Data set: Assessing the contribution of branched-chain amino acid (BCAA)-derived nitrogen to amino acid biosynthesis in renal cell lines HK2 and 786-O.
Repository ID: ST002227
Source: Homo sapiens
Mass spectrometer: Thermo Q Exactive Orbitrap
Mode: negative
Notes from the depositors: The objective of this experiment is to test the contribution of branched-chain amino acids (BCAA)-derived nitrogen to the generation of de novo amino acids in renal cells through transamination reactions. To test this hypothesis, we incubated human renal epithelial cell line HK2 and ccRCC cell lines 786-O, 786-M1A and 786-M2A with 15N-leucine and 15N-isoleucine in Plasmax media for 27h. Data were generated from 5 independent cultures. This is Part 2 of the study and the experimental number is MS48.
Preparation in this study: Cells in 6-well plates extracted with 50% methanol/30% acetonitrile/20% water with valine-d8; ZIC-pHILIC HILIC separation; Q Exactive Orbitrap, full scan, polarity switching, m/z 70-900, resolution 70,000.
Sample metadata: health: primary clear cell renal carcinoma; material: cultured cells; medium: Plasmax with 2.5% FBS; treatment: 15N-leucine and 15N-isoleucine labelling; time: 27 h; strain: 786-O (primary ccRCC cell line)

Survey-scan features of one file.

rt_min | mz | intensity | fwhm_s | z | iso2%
2.10 | 367.171 | 1.1e5 | 11 | - | -
2.10 | 104.987 | 9.9e4 | 16 | - | -
2.10 | 108.045 | 5.8e4 | 9 | - | -
2.10 | 93.036 | 5.1e4 | 16 | - | -
2.12 | 121.029 | 7.8e5 | 30 | - | -
2.12 | 186.973 | 1.2e5 | 27 | - | -
2.12 | 100.946 | 6.9e4 | 11 | - | -
2.12 | 221.800 | 5.2e4 | 23 | - | -
2.14 | 108.996 | 3.4e5 | 34 | - | -
2.14 | 244.170 | 1.0e5 | 20 | - | -
2.14 | 223.074 | 5.4e4 | 16 | - | -
2.16 | 160.061 | 7.9e4 | 26 | - | -
2.16 | 115.001 | 6.8e4 | 21 | - | -
2.16 | 191.128 | 6.3e4 | 9 | - | -
2.16 | 416.992 | 6.1e4 | 14 | - | -
2.19 | 166.957 | 1.4e5 | 155 | - | -
2.19 | 154.037 | 1.1e5 | 23 | - | -
2.19 | 245.056 | 7.2e4 | 18 | - | -
2.21 | 206.949 | 9.6e4 | 46 | - | -
2.21 | 416.841 | 5.0e4 | 10 | - | -
2.21 | 149.968 | 4.6e4 | 9 | - | -
2.23 | 162.960 | 3.2e5 | 49 | - | -
2.23 | 313.930 | 1.1e5 | 25 | - | -
2.23 | 249.781 | 8.6e4 | 26 | - | -
2.23 | 350.869 | 8.4e4 | 6 | - | -
2.23 | 75.015 | 7.5e4 | 6 | - | -
2.23 | 194.049 | 6.1e4 | 15 | - | -
2.23 | 244.905 | 5.8e4 | 30 | - | -
2.23 | 158.851 | 5.3e4 | 14 | - | -
2.23 | 154.942 | 4.9e4 | 28 | - | -
2.25 | 400.867 | 1.9e5 | 42 | - | -
2.25 | 229.057 | 5.1e4 | 14 | - | -
2.27 | 254.881 | 1.1e5 | 15 | - | -
2.27 | 312.914 | 1.0e5 | 39 | - | -
2.27 | 440.859 | 6.0e4 | 25 | - | -
2.27 | 105.037 | 4.7e4 | 14 | - | -
2.29 | 103.999 | 5.6e5 | 31 | - | -
2.29 | 334.895 | 2.9e5 | 44 | - | -
2.29 | 268.924 | 8.5e4 | 39 | - | -
2.29 | 310.901 | 6.0e4 | 15 | - | -
2.29 | 219.208 | 5.0e4 | 13 | - | -
2.29 | 251.147 | 4.7e4 | 19 | - | -
2.31 | 105.936 | 6.7e5 | 18 | - | -
2.31 | 228.931 | 4.5e5 | 47 | - | -
2.31 | 125.900 | 2.4e5 | 13 | - | -
2.31 | 162.902 | 9.4e4 | 23 | - | -
2.31 | 109.052 | 5.5e4 | 8 | - | -
2.31 | 234.921 | 5.2e4 | 10 | - | -
2.33 | 188.939 | 1.9e5 | 49 | - | -
2.33 | 80.012 | 1.9e5 | 33 | - | -
2.33 | 164.899 | 7.8e4 | 10 | - | -
2.33 | 149.060 | 6.7e4 | 14 | - | -
2.33 | 272.921 | 5.9e4 | 19 | - | -
2.35 | 90.971 | 2.3e5 | 10 | - | -
2.35 | 122.967 | 1.5e5 | 34 | - | -
2.35 | 311.168 | 7.1e4 | 20 | - | -
2.35 | 121.065 | 5.7e4 | 13 | - | -
2.37 | 75.011 | 1.0e5 | 19 | - | -
2.37 | 207.829 | 8.8e4 | 30 | - | -
2.37 | 213.185 | 6.2e4 | 20 | - | -
2.37 | 197.031 | 5.7e4 | 10 | - | -
2.37 | 312.010 | 4.9e4 | 25 | - | -
2.37 | 273.882 | 4.7e4 | 10 | - | -
2.37 | 101.981 | 4.6e4 | 10 | - | -
2.40 | 247.783 | 4.9e4 | 20 | - | -
2.42 | 146.965 | 3.0e5 | 26 | - | -
2.42 | 199.133 | 5.9e4 | 46 | - | -
2.44 | 129.092 | 6.3e5 | 9 | - | -
2.44 | 294.903 | 2.1e5 | 48 | - | -
2.44 | 235.121 | 6.7e4 | 16 | - | -
2.44 | 258.781 | 6.6e4 | 14 | - | -
2.44 | 168.081 | 5.7e4 | 9 | - | -
2.46 | 116.934 | 3.2e5 | 11 | - | -
2.46 | 76.970 | 1.8e5 | 6 | - | -
2.46 | 169.065 | 9.0e4 | 146 | - | -
2.46 | 310.877 | 6.5e4 | 31 | - | -
2.46 | 192.911 | 5.2e4 | 8 | - | -
2.48 | 120.045 | 6.5e4 | 118 | - | -
2.48 | 377.982 | 5.4e4 | 6 | - | -
2.48 | 108.021 | 5.0e4 | 19 | - | -
2.48 | 225.795 | 4.7e4 | 6 | - | -
2.50 | 214.832 | 3.7e5 | 119 | - | -
2.50 | 294.179 | 1.1e5 | 18 | - | -
2.50 | 444.197 | 5.4e4 | 9 | - | -
2.50 | 292.766 | 4.8e4 | 13 | - | -
2.52 | 76.970 | 2.2e5 | 29 | - | -
2.52 | 285.799 | 7.0e4 | 14 | - | -
2.52 | 284.267 | 6.8e4 | 10 | - | -
2.52 | 191.128 | 5.5e4 | 6 | - | -
2.52 | 339.199 | 4.9e4 | 13 | - | -
2.54 | 76.012 | 7.0e5 | 11 | - | -
2.54 | 115.040 | 3.4e5 | 23 | - | -
2.54 | 77.013 | 3.2e5 | 35 | - | -
2.54 | 219.186 | 8.6e4 | 21 | - | -
2.54 | 294.764 | 7.2e4 | 11 | - | -
2.54 | 526.293 | 6.7e4 | 8 | - | -
2.54 | 140.071 | 5.8e4 | 5 | - | -
2.54 | 464.313 | 5.4e4 | 6 | - | -
2.54 | 135.945 | 5.3e4 | 9 | - | -
2.56 | 116.928 | 6.1e5 | 10 | - | -
